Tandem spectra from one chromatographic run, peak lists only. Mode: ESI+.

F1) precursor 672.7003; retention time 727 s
data = [(669.4691, 100), (226.9512, 97), (670.4666, 80), (669.9650, 57), (669.6332, 40), (603.4244, 36), (640.9409, 32), (130.8811, 31), (408.9232, 31), (639.8734, 29), (159.9641, 28), (200.9561, 28), (468.1181, 28), (670.9808, 27), (488.3282, 26), (635.8784, 26), (668.6574, 26), (401.9362, 25), (669.8207, 24), (503.4858, 23), (512.5762, 23), (669.3470, 23), (379.9173, 23), (299.1886, 22), (406.9138, 22), (465.1996, 22), (472.8915, 22), (574.4785, 21)]

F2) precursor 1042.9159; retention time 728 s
data = [(226.9506, 100), (362.9265, 62), (906.8202, 53), (430.9102, 49), (770.8501, 32), (158.9624, 24), (294.9382, 22), (702.8661, 21), (838.8350, 21), (634.8679, 14), (974.8127, 14), (227.9531, 12), (906.9194, 12), (1005.7470, 12), (566.8853, 12), (771.8470, 12), (1008.8192, 12), (384.3839, 10), (600.9036, 10), (998.6293, 10), (522.6016, 10), (943.8804, 10), (1009.2775, 10), (907.8300, 9), (978.9232, 9), (363.9288, 9), (378.9096, 9), (383.2694, 9)]

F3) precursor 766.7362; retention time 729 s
data = [(226.9514, 100), (498.9008, 48), (430.9156, 31), (158.9627, 28), (474.3761, 28), (362.9296, 21), (566.8877, 19), (528.4233, 17), (567.8942, 15), (634.8777, 15), (702.8661, 13), (236.1552, 10), (475.3921, 10), (492.7395, 9), (194.8015, 8), (764.5090, 8), (242.9331, 8), (458.3810, 7), (216.9202, 7), (498.3824, 7), (763.5850, 7), (356.1422, 6), (483.3856, 6), (529.4272, 6), (766.7250, 6), (228.9613, 6), (108.0812, 6), (493.1106, 6)]

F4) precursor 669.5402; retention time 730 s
data = [(226.9491, 100), (498.9020, 60), (158.9634, 50), (362.9254, 45), (430.9148, 35), (347.2504, 27), (283.2631, 20), (416.2789, 18), (640.4374, 17), (431.1787, 17), (463.1806, 17), (311.2932, 17), (90.9762, 16), (634.8691, 16), (284.8211, 15), (369.8915, 15), (406.9581, 15), (634.9255, 15), (667.0019, 15), (431.9190, 15), (484.9047, 15), (622.9052, 14), (665.9335, 14), (139.0375, 14), (667.4387, 14), (437.1945, 14), (600.8320, 14), (235.1290, 13)]

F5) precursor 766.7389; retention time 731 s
data = [(226.9505, 100), (430.9095, 40), (498.9038, 38), (362.9247, 36), (566.8850, 21), (294.9331, 21), (634.8760, 18), (474.3753, 18), (528.4274, 16), (158.9609, 16), (508.5533, 14), (475.3849, 13), (236.1532, 10), (422.8903, 10), (529.4385, 10), (702.8655, 10), (629.3835, 10), (177.1663, 9), (493.1334, 9), (475.2924, 9), (313.2759, 8), (456.3636, 8), (530.4386, 8), (640.9420, 8), (371.1714, 8), (379.9202, 8), (144.1015, 8), (476.3124, 8)]

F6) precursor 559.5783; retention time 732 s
data = [(226.9539, 100), (422.8765, 84), (285.9297, 75), (542.4735, 72), (513.3660, 66), (482.8379, 63), (422.9632, 62), (158.9664, 60), (165.0110, 60), (227.9532, 56), (557.0992, 56), (354.8964, 54), (557.5971, 54), (488.5032, 53), (352.8894, 51), (420.9007, 49), (556.5450, 49), (357.1408, 47), (557.4391, 46)]

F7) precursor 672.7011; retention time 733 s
data = [(629.3718, 100), (669.4684, 96), (226.9515, 74), (669.9615, 60), (670.4630, 59), (430.9099, 49), (670.9652, 42), (669.6706, 40), (227.9508, 37), (630.3765, 33), (404.9168, 32), (657.6622, 30), (670.6361, 29), (498.8988, 29), (640.4555, 29), (671.0217, 28), (188.1281, 26), (642.4687, 26), (405.1221, 25), (431.9146, 25), (624.1874, 25), (628.4371, 24), (566.8827, 24), (393.1375, 23), (174.9406, 23), (341.3546, 23), (639.4563, 23), (134.0598, 22)]

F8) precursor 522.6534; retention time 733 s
data = [(270.3168, 100), (520.5745, 92), (226.9462, 68), (304.1341, 37), (441.8877, 35), (320.8770, 34), (184.8891, 33), (284.2898, 32), (298.3290, 30), (278.2843, 29), (318.8672, 27), (283.3190, 27), (519.3281, 27), (520.3224, 27), (271.2877, 26), (520.9444, 25), (158.9593, 25), (217.9483, 25), (519.8207, 25), (216.9272, 24), (269.2933, 24), (287.8616, 24), (385.1735, 24), (202.9922, 24), (482.5201, 24), (154.9312, 23), (213.0733, 23), (270.2805, 23)]

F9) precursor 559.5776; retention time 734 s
data = [(557.4512, 100), (352.8968, 84), (226.9474, 65), (489.3052, 56), (236.0423, 54), (524.8755, 54), (230.9436, 52), (495.1765, 51), (284.9119, 49), (233.0833, 46), (235.1780, 46), (354.8982, 45), (357.1495, 45), (493.1286, 45), (557.7349, 44), (557.8336, 44), (209.1268, 43), (297.3332, 43), (459.4331, 43), (158.9618, 42), (288.9057, 42), (363.9576, 42), (515.3148, 42), (184.8864, 40), (303.2325, 40), (557.5400, 40), (243.8521, 39)]

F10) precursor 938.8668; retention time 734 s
data = [(226.9517, 100), (362.9230, 21), (430.9158, 21), (294.9353, 16), (498.8986, 13), (770.8558, 11), (771.8385, 10), (566.8807, 10), (702.8687, 10), (277.1758, 10), (838.8311, 9), (227.9568, 9), (634.8741, 9), (860.3004, 8), (387.2538, 8), (936.5377, 8), (328.9773, 8), (275.1987, 7), (447.9144, 7), (706.6354, 7), (494.5745, 7), (685.4373, 7), (871.8651, 7), (401.9365, 7), (672.6265, 7), (150.1345, 7), (528.2039, 6), (661.3259, 6)]

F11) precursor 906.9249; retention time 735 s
data = [(226.9513, 100), (362.9279, 32), (430.9106, 28), (702.8638, 27), (566.8896, 27), (158.9628, 21), (634.8708, 20), (770.8538, 20), (498.8995, 19), (227.9549, 16), (903.6915, 11), (635.8882, 10), (703.8713, 10), (613.2477, 10), (329.2409, 10), (555.2396, 9), (558.4966, 8), (587.2611, 8), (499.4275, 8), (578.4731, 7), (537.2294, 7), (555.2850, 7), (373.2518, 7), (730.1356, 7), (437.2117, 7), (479.3394, 7), (492.5723, 7), (63.0070, 6)]

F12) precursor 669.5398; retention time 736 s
data = [(226.9500, 100), (362.9207, 35), (158.9611, 31), (629.3791, 17), (430.9134, 16), (498.8918, 14), (630.3722, 12), (311.2959, 11), (666.6328, 11), (294.9436, 10), (465.0844, 10), (666.8434, 10), (159.9719, 10), (510.3810, 9), (533.3336, 9), (191.9270, 9), (333.2788, 9), (530.1632, 8), (667.4910, 8), (599.4045, 8), (381.9589, 8), (533.0580, 8), (475.5135, 8), (189.0518, 8), (264.9262, 8), (377.2487, 8), (364.8314, 7), (389.0768, 7)]

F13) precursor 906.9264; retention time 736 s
data = [(226.9489, 100), (158.9615, 32), (634.8716, 27), (430.9157, 26), (566.8887, 20), (770.8434, 19), (362.9255, 18), (702.8630, 18), (498.9006, 12), (672.2780, 12), (567.8960, 11), (635.8770, 11), (631.2560, 10), (294.9333, 9), (838.8444, 9), (903.6954, 7), (566.9386, 7), (576.3340, 7), (163.0055, 7), (228.9576, 6), (886.5529, 6), (263.1245, 6), (363.9261, 6), (704.8801, 6), (237.1618, 6), (283.2611, 6), (250.1555, 6), (265.9562, 6)]

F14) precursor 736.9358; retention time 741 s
data = [(672.6220, 100), (226.9511, 59), (430.9105, 41), (673.6295, 32), (158.9632, 25), (362.9221, 20), (118.1212, 9), (320.8595, 8), (498.8976, 7), (734.4768, 7), (366.2864, 7), (732.8356, 7), (731.1642, 6), (672.7054, 6), (294.9348, 6), (291.8880, 6), (431.9225, 6), (733.5193, 6), (474.3662, 6), (526.2961, 6), (665.4634, 6), (180.8710, 5), (638.7289, 5), (671.5391, 5), (362.9695, 5), (466.5205, 5), (607.4071, 5), (678.4091, 5)]

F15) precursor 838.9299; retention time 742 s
data = [(226.9498, 100), (566.8872, 42), (362.9277, 29), (702.8600, 23), (158.9638, 19), (430.9151, 17), (634.8741, 12), (498.9006, 9), (431.9047, 9), (703.8497, 9), (770.8432, 8), (567.8887, 7), (704.8651, 7), (686.4557, 7), (434.1985, 7), (300.1830, 6), (405.3006, 6), (176.1388, 6), (411.1781, 6), (227.9534, 6), (306.2775, 6), (437.1722, 6), (579.4231, 6), (706.0013, 6), (173.0775, 5), (769.4380, 5), (591.2505, 5), (211.0297, 5)]

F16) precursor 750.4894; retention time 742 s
data = [(709.3780, 100), (711.3754, 81), (710.3718, 38), (747.8386, 35), (746.8350, 32), (712.3807, 28), (685.4355, 26), (226.9501, 24), (686.4394, 19), (359.2681, 15), (494.5601, 13), (447.8998, 12), (748.8428, 12), (693.3472, 11), (681.3511, 11), (158.9611, 11), (742.5176, 11), (498.9005, 10), (371.1618, 10), (493.2458, 10), (746.7635, 10), (747.5011, 9), (647.5192, 9), (189.1576, 9), (628.4272, 9), (660.5609, 9), (713.4246, 9), (309.0975, 9)]

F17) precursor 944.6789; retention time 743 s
data = [(226.9498, 100), (158.9611, 26), (294.9366, 24), (430.9157, 19), (941.7297, 18), (362.9254, 15), (942.6057, 14), (672.6365, 14), (566.8867, 14), (267.9812, 12), (942.7402, 12), (880.8734, 11), (421.2326, 10), (466.5317, 10), (480.5271, 10), (399.2427, 10), (414.1529, 10), (265.9626, 9), (552.5007, 9), (298.3553, 9), (397.2415, 9), (227.9498, 9), (352.9003, 9), (532.6053, 8), (838.8333, 8), (200.9554, 8), (420.8692, 8), (573.0039, 8)]

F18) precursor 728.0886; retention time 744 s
data = [(685.4353, 100), (686.4374, 63), (687.4396, 14), (688.4382, 4), (226.9503, 3), (685.1129, 2), (336.6974, 2), (524.8274, 2)]

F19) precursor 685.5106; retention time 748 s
data = [(226.9538, 100), (158.9621, 48), (619.5333, 42), (430.9223, 41), (679.0552, 37), (431.9355, 35), (300.2912, 33), (252.8669, 32), (683.4431, 32), (308.2704, 32), (413.8956, 32), (58.9964, 31), (357.1495, 31), (683.6715, 29), (214.1569, 29), (313.8289, 29), (485.0497, 29), (615.0841, 29), (395.2352, 28), (620.5342, 28), (674.6862, 28), (681.6035, 28), (343.1435, 27), (405.9876, 27), (483.9417, 27), (518.5085, 27), (683.6254, 27), (393.7966, 27)]

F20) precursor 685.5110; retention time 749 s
data = [(226.9516, 100), (362.9238, 64), (683.5702, 48), (297.2963, 38), (498.9084, 37), (330.2461, 36), (456.3687, 34), (683.6951, 33), (345.1266, 31), (676.0634, 31), (523.5421, 30), (158.9619, 29), (635.8906, 28), (483.1772, 28), (482.1929, 26), (650.9255, 26), (654.3413, 26), (162.9353, 25), (294.9449, 25), (550.9996, 25), (388.8618, 24), (467.5345, 24), (547.6559, 24), (570.2820, 24), (619.3022, 24), (188.1396, 24), (682.4990, 24), (352.9005, 23)]

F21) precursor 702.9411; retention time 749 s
data = [(226.9522, 100), (430.9141, 93), (158.9631, 54), (362.9251, 42), (498.9044, 18), (566.8923, 16), (431.9163, 15), (499.9250, 11), (227.9596, 11), (363.9320, 11), (701.3741, 10), (294.9441, 9), (701.0031, 7), (68.8989, 7), (135.8355, 7), (699.5002, 7), (160.9693, 7), (316.2205, 7), (432.9214, 7), (141.0110, 6), (362.9988, 6), (466.5438, 6), (432.1765, 6), (656.5623, 6), (576.9344, 6), (635.8856, 6), (55.0396, 5), (159.9672, 5)]

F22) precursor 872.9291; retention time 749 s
data = [(226.9512, 100), (593.2679, 48), (430.9153, 30), (702.8663, 22), (498.9131, 17), (594.2800, 16), (158.9660, 15), (294.9361, 13), (227.9617, 12), (362.9252, 12), (439.1494, 10), (592.2033, 9), (447.9240, 9), (475.3888, 9), (869.7772, 9), (469.9383, 9), (740.4314, 9), (466.2533, 9), (742.0728, 9), (709.8391, 8), (566.8870, 8), (676.8862, 8), (830.2573, 8), (868.5607, 8), (480.3429, 8), (742.3710, 8), (832.2687, 8), (161.0764, 8)]

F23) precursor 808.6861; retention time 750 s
data = [(146.1172, 100), (672.6254, 96), (673.6299, 27), (226.9510, 23), (158.9634, 21), (100.1110, 17), (362.9286, 17), (430.9071, 16), (147.1197, 11), (216.9366, 11), (644.3934, 11), (243.9802, 10), (711.1249, 10), (674.6435, 10), (634.8762, 10), (766.6035, 10), (279.1886, 9), (147.0932, 9), (265.9622, 9), (263.1227, 9), (319.1854, 8), (294.9447, 8), (129.0375, 8), (145.1115, 8), (439.1411, 8), (605.8777, 8), (435.9654, 8), (466.5369, 8)]

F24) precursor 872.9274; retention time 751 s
data = [(226.9761, 100), (362.9656, 24), (593.3376, 24), (498.9559, 23), (702.9377, 22), (158.9797, 21), (592.3398, 19), (430.9655, 17), (566.9495, 14), (568.9517, 13), (634.9410, 10), (728.9094, 10), (770.9279, 10), (124.8457, 9), (320.8963, 9), (143.1585, 8), (516.4968, 8), (691.7419, 8), (659.2204, 8), (711.8410, 8), (719.5811, 8), (383.3708, 8), (421.1909, 8), (468.9367, 7), (522.6607, 7), (583.7986, 7), (596.5165, 7), (187.2002, 7)]

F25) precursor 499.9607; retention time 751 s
data = [(226.9749, 100), (362.9671, 20), (158.9796, 7), (228.9805, 5), (364.2823, 4), (294.9718, 4), (430.9562, 3), (497.4874, 3), (300.9245, 3), (307.1178, 3), (369.1751, 3), (184.9040, 3), (364.9668, 3), (466.8750, 3), (491.8668, 3), (252.8946, 3), (295.1192, 3), (252.9168, 3), (435.2189, 3), (354.9846, 2), (363.9698, 2), (244.9958, 2), (323.2031, 2), (496.8972, 2), (496.8662, 2), (431.9788, 2), (456.2349, 2)]

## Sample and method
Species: Cyanobacteria
MS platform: maXis
Preparation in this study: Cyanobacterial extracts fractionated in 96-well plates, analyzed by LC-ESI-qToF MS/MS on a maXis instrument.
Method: LC-ESI-qToF MS/MS, maXis
Data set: Cyanobacteria
